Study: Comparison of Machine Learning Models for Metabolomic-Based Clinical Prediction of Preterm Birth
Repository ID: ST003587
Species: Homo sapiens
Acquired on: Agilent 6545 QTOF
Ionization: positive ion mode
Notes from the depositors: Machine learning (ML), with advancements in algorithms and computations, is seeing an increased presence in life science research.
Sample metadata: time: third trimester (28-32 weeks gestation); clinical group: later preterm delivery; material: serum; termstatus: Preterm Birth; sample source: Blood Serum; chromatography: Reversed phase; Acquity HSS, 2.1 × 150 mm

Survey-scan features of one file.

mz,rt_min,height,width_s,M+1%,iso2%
506.305,7.57,1.1e3,9,-,-
232.601,7.57,5.6e2,3,-,-
158.002,7.57,4.4e2,23,-,-
418.253,7.57,1.5e3,10,42,-
572.343,7.57,5.2e2,10,-,-
440.265,7.58,1.6e3,9,-,-
484.291,7.58,1.3e3,9,55,-
396.239,7.58,1.2e3,9,42,-
550.331,7.58,8.3e2,11,-,-
528.820,7.58,6.7e2,9,-,-
451.228,7.58,5.3e2,4,-,-
769.489,7.58,4.5e2,11,-,-
259.093,7.58,2.8e3,4,14,-
462.278,7.58,1.5e3,9,49,-
374.226,7.58,8.0e2,8,-,-
681.437,7.58,6.7e2,10,-,-
302.213,7.59,1.0e3,3,-,-
506.807,7.59,6.7e2,9,-,-
725.463,7.59,6.7e2,10,-,-
309.144,7.59,5.7e2,7,-,-
219.135,7.59,5.0e2,7,-,-
199.132,7.59,8.0e2,4,-,-
139.111,7.60,5.7e2,5,-,-
230.248,7.60,5.1e2,5,-,-
68.993,7.61,1.9e3,105,-,-
148.562,7.61,1.1e3,3,-,-
423.196,7.61,6.7e2,7,-,-
239.161,7.61,5.3e2,4,-,-
255.090,7.61,5.0e2,3,-,-
405.249,7.61,4.4e2,3,-,-
122.964,7.62,6.9e2,61,-,-
289.176,7.62,4.5e2,4,-,-
301.140,7.62,7.3e2,4,-,-
281.135,7.63,8.2e2,7,-,-
185.153,7.63,5.2e2,4,-,-
132.004,7.63,1.9e3,86,-,-
637.411,7.64,5.9e2,11,-,-
593.385,7.64,4.3e2,7,-,-
409.218,7.64,8.5e2,5,-,-
505.332,7.64,5.5e2,8,-,-
288.289,7.65,9.3e2,4,-,-
172.169,7.65,9.2e2,4,-,-
335.182,7.66,1.4e3,4,23,-
345.202,7.66,5.2e2,6,-,-
385.181,7.66,4.5e2,3,-,-
286.143,7.67,1.1e3,3,-,-
244.263,7.67,9.4e2,4,-,-
249.109,7.67,7.8e2,4,-,-
98.096,7.68,1.1e3,4,-,-
349.160,7.68,4.5e2,4,-,-
315.215,7.69,1.4e3,7,-,-
285.168,7.69,1.6e3,4,-,-
267.156,7.69,9.0e2,5,-,-
181.122,7.69,7.0e2,4,-,-
182.575,7.69,6.9e2,4,-,-
289.141,7.70,7.3e2,4,-,-
198.185,7.70,4.6e2,3,-,-
186.091,7.70,4.6e2,6,-,-
203.103,7.71,1.4e3,4,-,-
343.294,7.71,6.8e2,4,-,-
395.202,7.71,4.5e2,8,-,-
519.291,7.72,5.7e2,3,-,-
206.117,7.72,5.3e2,5,-,-
285.256,7.72,2.0e3,4,23,-
279.156,7.72,1.4e3,6,-,-
241.177,7.72,4.8e2,3,-,-
288.645,7.72,4.4e2,6,-,-
253.140,7.73,8.3e2,5,-,-
297.130,7.73,1.3e3,4,-,-
263.124,7.73,5.7e2,9,-,-
237.145,7.74,1.5e3,5,-,-
271.189,7.74,2.1e3,4,19,-
268.188,7.74,1.6e3,9,-,-
164.077,7.74,4.7e2,3,-,-
304.284,7.75,2.3e3,4,19,-
289.200,7.75,1.9e3,3,21,-
208.134,7.75,1.4e3,4,-,-
184.591,7.75,1.0e3,3,-,-
180.101,7.75,8.4e2,4,-,-
96.960,7.75,8.1e2,46,-,-
333.164,7.75,6.4e2,7,-,-
287.172,7.76,6.2e2,4,-,-
408.206,7.76,4.4e2,7,-,-
329.193,7.76,5.5e2,4,-,-
302.268,7.77,6.9e2,4,-,-
167.012,7.77,4.4e2,15,-,-
255.167,7.79,9.0e2,5,-,-
289.104,7.79,1.0e3,4,-,-
316.187,7.79,4.7e2,4,-,-
297.166,7.79,4.4e2,11,-,-
172.169,7.81,1.5e3,4,-,-
242.283,7.81,6.3e2,4,-,-
89.507,7.82,2.9e3,89,-,-
283.150,7.82,1.1e3,4,-,-
313.161,7.83,6.9e2,4,-,-
244.263,7.83,1.2e3,5,-,-
405.187,7.84,1.4e3,3,23,-
61.007,7.84,8.6e2,16,-,-
281.172,7.84,1.2e3,12,-,-
359.181,7.84,6.3e2,9,-,-
180.136,7.85,2.2e3,4,-,-
139.581,7.85,5.9e2,3,-,-
253.177,7.85,2.4e3,4,14,-
391.207,7.85,4.4e2,5,-,-
483.254,7.86,2.5e3,9,25,-
251.124,7.86,2.2e3,4,14,-
250.114,7.86,6.9e2,5,-,-
423.197,7.86,5.3e2,7,-,-
461.271,7.86,4.7e2,5,-,-
247.166,7.87,1.0e3,4,-,-
393.187,7.87,8.2e2,5,-,-
304.284,7.87,1.4e3,3,-,-
381.187,7.87,9.6e2,4,-,-
411.197,7.88,9.2e2,3,-,-
140.014,7.88,8.2e2,4,-,-
160.956,7.88,7.9e2,86,-,-
103.955,7.88,4.8e2,18,-,-
293.135,7.88,7.4e2,7,-,-
133.557,7.88,4.3e2,5,-,-
579.362,7.89,8.6e2,12,-,-
160.527,7.89,7.2e2,4,-,-
623.389,7.89,5.9e2,11,-,-
535.337,7.89,1.3e3,12,-,-
209.114,7.89,9.3e2,10,-,-
601.365,7.89,6.5e2,11,-,-
359.239,7.90,1.7e3,8,-,-
263.056,7.90,4.7e2,3,-,-
403.265,7.91,2.5e3,10,23,-
322.200,7.91,1.1e3,3,-,-
147.030,7.91,8.5e2,135,-,-
557.339,7.92,8.7e2,11,54,-
448.293,7.92,5.2e2,13,-,-
289.139,7.92,4.4e2,4,-,-
583.253,7.92,1.3e3,3,36,-
295.151,7.92,1.3e3,5,-,-
513.313,7.93,1.4e3,11,-,-
235.130,7.93,8.2e2,9,-,-
443.231,7.93,8.0e2,3,-,-
447.288,7.93,2.4e3,11,-,-
469.788,7.94,6.8e2,10,-,-
491.312,7.94,1.8e3,11,29,-
633.254,7.94,1.0e3,3,36,-
491.801,7.94,6.2e2,12,-,-
238.020,7.95,2.7e3,3,27,-
219.047,7.95,2.1e3,4,-,-
150.016,7.95,2.1e3,4,-,-
179.014,7.95,1.8e3,4,30,-
513.814,7.95,6.9e2,9,-,-
535.827,7.95,6.3e2,9,-,-
178.013,7.95,2.2e3,4,20,-
302.999,7.95,1.7e3,4,-,-
328.151,7.95,1.3e3,3,-,-
315.212,7.95,1.2e3,5,-,-
158.519,7.95,1.2e3,4,30,-
413.135,7.95,1.1e3,8,-,-
180.012,7.95,1.0e3,3,-,-
347.040,7.95,8.6e2,3,57,-
150.513,7.95,8.4e2,4,-,-
171.027,7.95,6.6e2,4,-,-
236.073,7.95,6.4e2,4,-,-
321.166,7.96,2.9e3,3,19,-
302.268,7.96,2.1e3,4,18,-
180.963,7.96,1.4e3,4,-,-
129.001,7.96,1.1e3,4,-,-
459.068,7.96,1.1e3,4,-,-
175.024,7.96,7.9e2,5,-,-
339.176,7.96,7.4e2,9,-,-
447.775,7.96,6.0e2,11,-,-
319.988,7.96,5.9e2,4,-,-
125.005,7.96,4.6e2,3,-,-
162.038,7.96,8.6e2,4,-,-
345.202,7.96,6.6e2,15,-,-
249.109,7.97,1.8e3,4,-,-
325.161,7.98,5.6e2,10,-,-
385.221,7.99,2.0e3,4,23,-
303.156,7.99,1.3e3,4,-,-
367.210,7.99,1.3e3,6,26,-
277.176,7.99,4.5e2,21,-,-
469.286,7.99,1.3e3,11,-,-
225.196,7.99,1.2e3,3,-,-
212.088,7.99,1.1e3,4,29,-
286.273,7.99,9.0e2,4,-,-
172.169,8.00,2.4e3,4,14,-
425.762,8.00,4.9e2,11,-,-
439.228,8.00,4.9e2,3,-,-
425.260,8.01,1.1e3,11,-,-
205.120,8.02,6.8e2,4,-,-
294.202,8.02,6.0e2,4,-,-
255.158,8.03,1.4e3,4,-,-
278.143,8.03,7.0e2,3,-,-
177.007,8.03,5.1e2,83,-,-
249.145,8.04,1.7e3,10,-,-
251.161,8.04,5.2e2,27,-,-
188.083,8.04,4.5e2,2,-,-
265.104,8.04,1.0e3,4,-,-
101.950,8.05,1.7e3,131,-,-
369.187,8.05,4.5e2,9,-,-
274.273,8.05,4.3e2,7,-,-
225.148,8.06,9.3e2,3,-,-
247.130,8.06,1.6e3,4,-,-
272.258,8.07,1.0e3,4,-,-
332.182,8.08,1.1e3,4,-,-
275.184,8.08,5.8e2,4,-,-
223.130,8.08,5.3e2,8,-,-
321.145,8.08,4.7e2,3,-,-
209.153,8.09,5.8e2,6,-,-
289.140,8.09,2.0e3,4,-,-
261.109,8.09,7.4e2,5,-,-
403.251,8.10,6.4e2,4,-,-
353.192,8.10,1.8e3,5,-,-
205.596,8.10,4.7e2,4,-,-
307.187,8.11,2.3e3,4,17,-
330.166,8.11,7.5e2,6,-,-
232.601,8.11,5.1e2,4,-,-
199.169,8.11,4.8e2,3,-,-
212.088,8.12,1.5e3,4,23,-
385.221,8.12,1.4e3,4,25,-
349.161,8.12,7.8e2,4,-,-
311.182,8.12,5.9e2,11,-,-
402.248,8.12,5.0e2,5,-,-
281.135,8.13,1.8e3,4,-,-
267.120,8.13,4.8e2,6,-,-
461.270,8.13,4.6e2,8,-,-
425.213,8.14,1.1e3,4,-,-
347.218,8.14,4.4e2,4,-,-
265.103,8.14,1.9e3,4,-,-
435.234,8.14,4.9e2,4,-,-
156.578,8.15,8.6e2,4,-,-
233.114,8.16,1.9e3,4,-,-
286.273,8.16,1.4e3,3,-,-
307.150,8.16,4.3e2,14,-,-
305.171,8.17,5.6e2,14,-,-
299.182,8.19,2.9e3,4,14,-
383.167,8.19,6.0e2,4,-,-
393.187,8.19,5.5e2,4,-,-
295.150,8.19,5.3e2,18,-,-
351.176,8.20,6.5e2,4,-,-
265.147,8.20,6.5e2,5,-,-
302.304,8.20,1.9e3,4,19,-
285.065,8.20,5.9e2,5,-,-
237.146,8.20,4.9e2,7,-,-
472.301,8.21,2.4e3,3,26,-
450.320,8.21,1.2e3,3,32,-
414.298,8.21,1.1e3,4,35,-
432.309,8.21,9.5e2,4,39,-
373.218,8.21,5.6e2,3,-,-
244.637,8.21,5.6e2,4,-,-
379.208,8.21,4.8e2,4,-,-
263.161,8.22,2.2e3,7,16,-
255.098,8.23,9.3e2,3,-,-
299.145,8.23,7.1e2,4,-,-
563.375,8.23,4.6e2,7,-,-
240.120,8.24,1.3e3,4,-,-
608.373,8.24,6.3e2,10,-,-
586.861,8.24,5.3e2,9,-,-
253.140,8.25,2.1e3,4,-,-
233.151,8.25,7.9e2,6,-,-
142.976,8.25,1.5e3,131,-,-
213.147,8.25,1.2e3,4,-,-
269.106,8.25,4.9e2,3,-,-
630.385,8.25,4.5e2,10,-,-
153.127,8.25,4.3e2,6,-,-
155.570,8.26,1.3e3,3,-,-
275.122,8.26,1.1e3,4,-,-
564.347,8.26,8.9e2,10,-,-
291.155,8.26,5.8e2,5,-,-
258.279,8.26,5.0e2,4,-,-
185.153,8.26,4.8e2,5,-,-
425.135,8.26,7.1e2,4,-,-
404.205,8.26,5.2e2,4,-,-
112.956,8.26,4.6e2,88,-,-
387.179,8.27,9.0e2,4,-,-
189.090,8.27,5.7e2,4,-,-
564.848,8.27,4.8e2,12,-,-
418.252,8.27,4.8e2,14,-,-
343.207,8.27,4.5e2,6,-,-
207.135,8.28,1.3e3,5,-,-
586.359,8.28,7.1e2,12,-,-
316.188,8.28,5.1e2,3,-,-
405.187,8.29,2.6e3,4,23,-
84.959,8.29,1.7e3,133,-,-
291.205,8.29,5.5e2,3,-,-
392.211,8.29,1.4e3,3,-,-
359.181,8.29,7.9e2,9,-,-
219.134,8.29,4.7e2,5,-,-
171.085,8.30,6.7e2,4,-,-
349.161,8.30,5.5e2,6,-,-
347.180,8.30,6.3e2,5,-,-
396.239,8.30,5.1e2,9,-,-
204.089,8.30,4.9e2,2,-,-
285.205,8.31,2.6e3,3,14,-
303.215,8.31,1.9e3,4,19,-
335.182,8.31,1.8e3,4,20,-
191.598,8.31,1.1e3,4,-,-
542.333,8.31,1.0e3,10,-,-
520.320,8.32,1.0e3,11,-,-
81.520,8.32,8.8e2,69,-,-
126.075,8.33,5.9e2,4,-,-
542.835,8.33,6.3e2,11,-,-
307.114,8.34,6.8e2,3,-,-
105.562,8.34,4.3e2,3,-,-
198.185,8.35,2.7e3,4,-,-
393.187,8.35,1.7e3,4,21,-
498.809,8.35,6.6e2,10,-,-
254.120,8.36,1.6e3,3,-,-
520.822,8.36,6.5e2,12,-,-
279.192,8.37,7.1e2,7,-,-
195.582,8.37,5.0e2,3,-,-
311.145,8.38,9.7e2,7,-,-
637.408,8.38,8.0e2,19,32,-
233.590,8.38,4.9e2,3,-,-
470.167,8.38,4.3e2,3,-,-
351.215,8.38,3.0e3,3,23,-
263.161,8.38,2.5e3,5,17,-
255.156,8.38,2.0e3,3,-,-
386.252,8.38,1.9e3,3,23,-
224.603,8.38,1.1e3,4,-,-
498.307,8.38,1.0e3,10,-,-
453.179,8.38,7.0e2,3,-,-
225.106,8.38,5.4e2,3,-,-
221.117,8.38,5.3e2,3,-,-
452.187,8.38,4.9e2,3,-,-
259.129,8.38,4.5e2,8,-,-
759.427,8.39,1.7e3,3,40,-
333.166,8.39,1.2e3,4,-,-
251.162,8.39,1.0e3,4,-,-
476.185,8.39,8.0e2,3,-,-
407.181,8.39,5.9e2,3,-,-
476.294,8.40,1.0e3,11,54,-
341.120,8.40,8.1e2,4,-,-
449.212,8.40,4.3e2,2,-,-
244.637,8.40,8.5e2,4,-,-
414.298,8.41,1.9e3,4,25,-
432.309,8.41,1.2e3,4,23,-
593.385,8.41,1.2e3,12,-,-
294.609,8.41,9.9e2,4,-,-
274.094,8.41,5.4e2,2,-,-
454.783,8.41,4.3e2,10,-,-
265.150,8.41,8.8e2,4,-,-
172.051,8.41,6.1e2,4,-,-
137.522,8.41,4.8e2,4,-,-
324.037,8.41,4.7e2,3,-,-
488.266,8.41,4.3e2,4,-,-
151.538,8.42,2.8e3,4,19,-
463.231,8.42,1.4e3,4,29,-
467.166,8.42,1.3e3,3,-,-
307.047,8.42,9.9e2,4,-,-
309.166,8.42,7.2e2,12,-,-
681.436,8.42,5.5e2,16,-,-
114.502,8.42,4.7e2,3,-,-
299.182,8.43,2.2e3,4,18,-
269.171,8.43,1.9e3,4,-,-
331.150,8.43,4.3e2,4,-,-
454.281,8.43,7.6e2,12,-,-
275.088,8.43,5.2e2,4,-,-
275.160,8.44,8.8e2,14,-,-
209.117,8.45,1.1e3,4,-,-
174.559,8.45,7.3e2,4,-,-
549.359,8.45,1.8e3,11,-,-
251.127,8.45,1.5e3,4,-,-
152.564,8.45,4.4e2,4,-,-
379.207,8.46,7.9e2,4,-,-
313.176,8.46,4.6e2,6,-,-
437.192,8.47,2.2e3,4,27,-
505.333,8.47,2.2e3,11,24,-
339.176,8.47,2.2e3,11,-,-
550.362,8.47,4.9e2,10,-,-
439.228,8.48,9.7e2,4,-,-
167.012,8.48,4.4e2,51,-,-
281.172,8.48,8.1e2,8,-,-
432.268,8.48,5.6e2,12,62,-
319.150,8.51,8.9e2,4,-,-
171.138,8.51,5.0e2,4,-,-
410.254,8.52,4.4e2,9,-,-
128.951,8.53,1.7e3,135,-,-
193.120,8.53,5.6e2,5,-,-
332.314,8.53,4.5e2,3,-,-
231.135,8.53,1.1e3,4,-,-
461.307,8.54,2.7e3,9,26,-
369.225,8.54,2.5e3,4,22,-
209.153,8.54,2.3e3,4,-,-
121.088,8.54,6.6e2,3,-,-
445.198,8.54,6.3e2,11,-,-
331.150,8.54,6.0e2,5,-,-
213.096,8.54,1.1e3,4,-,-
335.218,8.54,5.0e2,5,-,-
253.119,8.54,4.5e2,3,-,-
122.096,8.55,7.9e2,7,-,-
233.609,8.55,7.5e2,5,-,-
303.156,8.56,5.9e2,4,-,-
615.380,8.59,5.0e2,11,-,-
321.166,8.59,4.7e2,7,-,-
415.209,8.59,6.7e2,4,-,-
453.166,8.59,4.8e2,3,-,-
187.188,8.60,5.6e2,3,-,-
185.154,8.60,4.4e2,3,-,-
309.166,8.61,4.5e2,4,-,-
207.135,8.61,8.4e2,4,-,-
195.582,8.62,1.2e3,4,-,-
277.140,8.63,1.1e3,4,-,-
